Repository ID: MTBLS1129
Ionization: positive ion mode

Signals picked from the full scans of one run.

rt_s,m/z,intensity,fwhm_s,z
115,314.046,3.5e3,2,-
115,491.587,2.9e3,3,2
116,306.050,7.4e3,2,2
116,573.144,5.4e3,2,1
116,462.100,4.5e3,2,-
116,476.037,2.7e3,2,-
116,336.069,1.9e4,2,-
116,617.200,7.5e3,2,-
116,357.249,3.4e3,3,-
116,329.206,2.7e3,3,-
117,244.165,4.6e3,3,-
117,357.244,2.8e3,2,-
117,440.967,2.7e3,2,-
117,401.212,3.0e3,2,-
117,364.707,5.8e3,2,-
117,386.688,4.9e3,2,-
118,262.083,8.3e3,2,-
118,218.974,3.9e3,11,-
118,250.093,1.2e4,1,-
118,263.593,8.8e3,3,2
118,346.962,7.1e3,2,2
118,342.166,5.0e3,2,1
118,574.132,1.2e4,2,-
118,263.596,8.8e3,3,2
118,306.543,6.5e3,2,2
118,552.736,3.7e3,2,2
118,321.057,3.4e3,2,-
118,315.548,3.1e3,2,-
119,305.085,1.7e4,2,-
119,530.756,2.9e3,2,-
119,408.221,6.1e3,2,2
119,498.227,5.3e3,2,2
119,350.706,4.2e3,2,2
119,534.216,4.1e3,2,1
119,465.702,4.1e3,2,2
119,506.211,3.5e3,2,2
119,590.125,3.5e3,2,-
119,443.722,3.3e3,2,-
119,523.225,3.3e3,2,2
119,509.219,1.4e4,2,2
119,487.236,1.1e4,3,2
119,272.936,4.7e3,3,-
119,337.810,3.9e3,2,-
120,487.242,9.1e3,2,2
120,520.210,5.3e3,2,2
120,239.966,4.4e3,3,1
121,364.875,1.2e4,2,3
121,88.953,1.9e4,2,-
121,198.941,1.3e4,1,-
121,318.879,1.0e4,2,-
121,280.100,9.7e3,3,-
121,231.908,7.7e3,14,-
121,151.035,6.9e3,107,-
121,77.038,6.0e3,1,-
121,100.113,5.4e3,1,-
121,216.951,3.2e3,6,-
121,343.197,2.8e3,2,-
122,255.945,1.1e4,2,-
122,129.979,3.7e3,24,-
122,329.673,3.1e3,3,-
122,326.143,3.5e3,2,-
122,353.193,3.3e3,2,2
123,472.240,1.2e4,2,1
123,236.073,6.5e3,2,-
123,165.046,5.8e3,33,2
123,202.013,4.4e3,99,-
123,118.122,5.2e3,22,-
123,220.023,3.0e3,3,-
123,255.598,2.9e3,2,-
124,311.124,4.3e3,3,-
124,370.212,5.3e3,3,2
125,272.933,5.3e3,11,-
125,70.012,4.5e3,99,-
125,360.202,2.8e3,3,3
125,218.974,3.9e3,9,-
126,403.717,3.8e3,2,-
127,117.038,4.3e3,2,-
127,150.049,3.5e3,2,-
127,299.091,3.0e3,2,-
127,173.929,2.7e3,33,-
127,195.122,1.5e4,2,-
127,233.077,9.6e3,2,-
127,219.108,6.6e3,2,-
127,242.097,5.9e3,2,-
127,138.541,3.1e3,2,-
127,129.536,2.7e3,2,-
128,231.141,8.5e3,3,-
128,334.113,6.1e3,2,1
128,327.158,3.5e3,2,-
128,180.088,2.9e3,2,-
128,252.071,5.1e3,2,-
129,424.193,6.5e3,2,2
129,409.173,2.8e3,2,-
129,247.128,1.0e4,2,1
130,257.979,5.1e3,13,-
130,157.083,3.2e3,4,-
130,506.461,9.7e3,2,-
130,506.260,7.0e3,2,-
130,506.663,6.6e3,2,-
130,632.820,6.0e3,2,-
130,279.092,5.6e3,3,-
130,632.571,4.4e3,1,2
130,422.219,3.9e3,3,-
130,506.864,3.3e3,2,-
131,236.073,5.7e3,11,-
131,263.154,2.8e3,2,2
131,274.965,2.7e3,8,-
131,422.051,2.6e3,2,3
131,406.234,2.9e3,2,3
131,408.884,3.9e3,2,-
132,207.111,1.2e4,2,1
132,126.989,4.0e3,31,-
132,330.117,3.1e3,2,-
132,201.044,5.8e3,2,-
132,279.096,5.2e3,2,-
133,274.968,2.7e3,3,-
133,233.159,8.2e3,2,-
133,403.559,2.9e3,2,-
133,297.169,9.3e3,2,2
133,417.247,8.6e3,2,-
133,561.283,3.0e3,3,-
133,402.184,2.8e3,3,-
134,517.264,3.8e3,2,-
134,384.183,3.4e3,3,2
134,275.107,3.2e3,2,-
134,218.151,6.5e3,83,-
134,231.910,3.8e3,3,-
134,600.803,5.3e3,2,2
134,600.551,4.4e3,2,2
134,391.189,3.6e3,1,2
135,485.358,3.5e3,2,-
135,185.022,7.2e3,67,-
135,226.040,3.5e3,2,-
135,255.945,1.1e4,14,-
135,457.911,2.9e3,3,3
136,393.173,3.6e3,5,-
136,236.999,3.5e3,24,-
136,391.226,3.2e3,2,3
136,229.152,5.4e3,5,-
136,436.216,3.4e3,2,2
137,239.966,6.1e3,4,-
137,500.924,9.9e3,2,3
137,419.884,2.9e3,2,-
137,560.775,2.8e3,1,-
137,385.430,2.6e3,3,2
137,513.569,2.6e3,2,3
138,277.107,6.0e3,2,-
138,239.149,1.8e4,3,-
138,298.097,1.6e4,3,1
138,136.062,6.0e3,3,-
138,544.059,4.6e3,2,-
138,571.062,3.6e3,2,-
138,147.035,2.8e3,9,-
138,561.565,2.7e3,2,2
138,543.805,3.3e3,3,-
138,571.305,3.1e3,3,-
138,561.817,3.1e3,2,-
138,353.219,2.7e3,4,-
139,239.969,5.6e3,4,-
139,230.141,4.1e3,1,-
139,568.742,3.0e3,2,3
139,375.187,2.9e3,3,-
139,551.308,3.8e3,2,2
139,557.751,2.6e3,2,2
139,551.559,5.0e3,2,-
139,448.243,4.0e3,2,-
140,346.223,1.0e4,2,-
140,447.991,4.3e3,2,2
140,596.980,3.1e3,2,-
140,229.155,1.7e4,3,-
140,227.078,1.2e4,2,-
140,373.001,5.2e3,2,-
140,341.011,2.9e3,2,-
140,117.057,2.0e4,2,-
140,132.081,1.8e4,2,-
140,289.049,1.8e4,2,-
140,115.054,1.7e4,2,-
140,142.065,1.3e4,2,-
140,130.065,1.2e4,2,1
140,306.039,7.7e3,2,-
140,498.062,6.6e3,3,-
140,160.076,5.4e3,2,-
140,284.071,5.3e3,2,-
140,178.133,4.4e3,2,-
140,497.865,4.4e3,3,-
140,586.297,3.3e3,2,2
140,302.080,3.1e3,3,-
140,91.054,2.9e3,2,-
140,290.058,2.7e3,3,-
141,622.327,1.1e4,3,-
141,622.081,9.0e3,2,2
141,622.573,7.3e3,3,-
141,498.266,4.1e3,3,-
141,497.858,4.1e3,3,-
141,622.827,3.9e3,2,-
141,590.063,7.4e3,2,2
141,472.452,4.6e3,2,-
141,654.338,2.9e3,2,2
142,708.361,1.7e4,2,2
142,566.889,1.5e4,2,-
